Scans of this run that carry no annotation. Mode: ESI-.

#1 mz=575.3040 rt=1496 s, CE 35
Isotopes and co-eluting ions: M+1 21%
557.306:4 545.351:8 532.313:25 531.343:100 513.344:5 501.352:4 488.389:3 487.336:12

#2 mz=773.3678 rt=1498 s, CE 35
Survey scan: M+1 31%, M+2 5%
755.434:9 743.476:3 729.432:100 711.470:12 699.503:4 685.452:10 672.456:4 557.342:3 428.328:2 354.267:3

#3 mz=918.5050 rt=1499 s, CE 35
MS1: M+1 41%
901.504:34 900.551:100 883.656:7 803.543:34 786.535:9 742.537:7 672.574:3 576.318:5 469.457:12 451.307:5 354.266:17 336.276:4

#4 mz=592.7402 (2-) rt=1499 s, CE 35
1107.458:3 1106.445:12 780.297:8 701.559:19 700.397:100 549.425:4 548.329:13 485.204:33

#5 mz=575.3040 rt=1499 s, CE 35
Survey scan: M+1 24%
557.283:4 546.389:2 545.314:8 532.319:25 531.344:100 513.357:5 501.343:4 488.397:4 487.372:12

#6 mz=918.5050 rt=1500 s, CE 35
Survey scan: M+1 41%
902.617:25 901.541:100 900.481:49 804.641:24 803.540:15 787.513:5 786.435:11 742.509:4 576.535:4 470.248:7 469.308:11 451.272:5 355.376:5 354.273:14

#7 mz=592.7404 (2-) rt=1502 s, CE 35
1107.295:4 1106.248:14 780.298:7 701.551:19 700.470:100 574.265:4 549.353:11 548.326:42 530.308:4 486.008:6 485.151:36 402.257:3 300.160:4

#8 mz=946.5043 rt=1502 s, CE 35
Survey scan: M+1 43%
928.552:17 916.537:100 772.542:2 755.579:3 703.441:4

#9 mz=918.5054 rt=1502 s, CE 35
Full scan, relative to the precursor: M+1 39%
902.613:32 901.560:100 900.576:80 884.592:9 804.484:26 803.545:13 787.583:7 786.659:12 743.500:5 576.786:4 470.355:7 469.292:8 451.314:7 354.315:15

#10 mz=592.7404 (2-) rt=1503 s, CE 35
1107.468:5 1106.447:13 780.431:6 702.481:7 701.475:35 700.467:100 549.321:21 548.307:63 530.334:7 486.173:8 485.166:36 402.218:4 300.094:4 246.077:3

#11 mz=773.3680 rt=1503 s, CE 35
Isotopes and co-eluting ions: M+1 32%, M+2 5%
757.533:7 756.415:10 744.396:4 731.468:47 730.463:100 729.797:12 713.433:6 712.413:9 700.421:2 687.491:4 686.367:5 673.530:3 558.214:3

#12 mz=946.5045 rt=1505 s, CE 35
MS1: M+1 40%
928.461:14 916.517:100 898.617:3 772.660:3 755.479:4

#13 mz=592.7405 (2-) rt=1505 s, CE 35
1107.408:5 1106.454:10 701.496:21 700.426:55 574.225:6 549.441:29 548.319:100 531.499:3 530.321:5 486.067:3 485.070:18 402.278:5

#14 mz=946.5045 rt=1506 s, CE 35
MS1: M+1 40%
929.553:14 928.480:20 917.548:100 916.542:83 899.607:3 773.459:5 772.538:3 756.474:4 755.612:3 703.380:4 597.570:3 330.192:2

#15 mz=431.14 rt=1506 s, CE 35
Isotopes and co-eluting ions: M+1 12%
413.327:7 412.356:5 387.274:98 371.997:4 343.323:8 342.173:6 341.013:20 302.120:59 281.026:4 258.090:100 188.958:7 178.939:12 161.059:57 127.962:13

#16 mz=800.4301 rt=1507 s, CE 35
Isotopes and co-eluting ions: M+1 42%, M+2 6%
783.562:9 782.415:29 755.979:20 695.499:11 694.373:8 557.402:24 548.517:7 502.288:100 454.502:11 356.382:24 355.731:7 262.144:7 259.129:11 250.244:11

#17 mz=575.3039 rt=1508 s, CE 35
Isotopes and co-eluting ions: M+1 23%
557.411:3 545.378:7 531.340:100 513.381:5 501.424:6 487.376:17

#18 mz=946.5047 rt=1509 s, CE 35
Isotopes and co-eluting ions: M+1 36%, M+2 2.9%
928.590:21 916.555:100 898.625:4 772.556:3 755.544:7 703.550:2 330.259:2

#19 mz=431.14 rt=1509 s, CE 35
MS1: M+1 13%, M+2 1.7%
413.222:6 387.282:100 343.255:3 340.993:13 302.199:43 280.962:3 262.970:4 258.210:62 241.083:3 196.174:3 178.952:14 161.012:54 145.076:4 127.922:9

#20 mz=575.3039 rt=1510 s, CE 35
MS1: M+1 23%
558.237:4 546.340:9 533.399:18 532.373:100 531.474:13 514.279:5 502.382:4 489.326:3 488.336:15 487.329:3

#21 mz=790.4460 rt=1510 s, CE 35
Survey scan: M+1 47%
772.507:100 746.679:5 746.039:3 644.565:10 626.345:3 600.543:4 549.480:3 531.310:80 513.303:10 403.344:9 386.404:19 384.960:4 341.114:4 257.249:11

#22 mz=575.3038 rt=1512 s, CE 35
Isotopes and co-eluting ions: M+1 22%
557.404:3 545.448:7 531.337:100 513.315:5 501.358:6 487.370:16

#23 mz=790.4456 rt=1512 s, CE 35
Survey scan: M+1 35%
772.459:80 746.394:5 644.458:14 626.413:3 600.477:5 549.303:2 531.348:100 513.344:11 403.348:8 386.360:14 385.250:7 341.263:3 257.168:12

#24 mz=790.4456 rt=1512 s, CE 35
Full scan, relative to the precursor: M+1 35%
773.549:46 772.480:100 645.562:5 644.390:13 600.521:5 532.365:33 531.362:96 514.362:4 513.273:17 403.424:8 387.365:5 386.401:17 385.073:6 257.157:12

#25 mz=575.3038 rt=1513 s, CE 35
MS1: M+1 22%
558.276:3 547.424:2 546.435:8 533.326:25 532.337:100 531.468:14 514.349:4 502.270:4 489.349:4 488.342:14 487.325:3

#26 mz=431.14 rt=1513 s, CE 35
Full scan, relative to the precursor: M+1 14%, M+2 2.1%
413.386:11 412.767:3 387.274:100 385.070:6 343.056:4 341.076:16 302.289:55 283.979:3 258.164:81 240.885:3 179.014:8 161.063:56 145.874:6 127.926:10

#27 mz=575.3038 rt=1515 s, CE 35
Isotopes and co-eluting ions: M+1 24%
557.266:3 545.423:8 531.305:100 513.388:5 501.350:5 487.350:18

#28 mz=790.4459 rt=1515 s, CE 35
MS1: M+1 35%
772.502:97 746.593:4 728.664:3 644.466:14 626.444:3 600.620:7 531.333:100 513.375:15 420.403:3 403.391:9 386.365:15 385.251:7 341.292:4 257.131:11

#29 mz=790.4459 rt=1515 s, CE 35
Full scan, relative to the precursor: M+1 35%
773.499:36 772.509:94 645.422:4 644.438:13 600.434:7 532.336:24 531.352:100 514.370:5 513.326:13 403.292:10 387.355:5 386.293:17 385.194:5 257.162:13

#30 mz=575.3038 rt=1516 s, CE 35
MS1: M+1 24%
558.273:4 547.420:2 546.381:9 533.368:24 532.375:100 531.609:17 514.277:5 502.263:5 489.415:3 488.372:12 487.549:5

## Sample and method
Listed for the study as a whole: food metagenome, blank sample
Mass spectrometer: LTQ-FT (Thermo Fisher Scientific)
Run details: food: Yogurt; organism: food metagenome
Dataset: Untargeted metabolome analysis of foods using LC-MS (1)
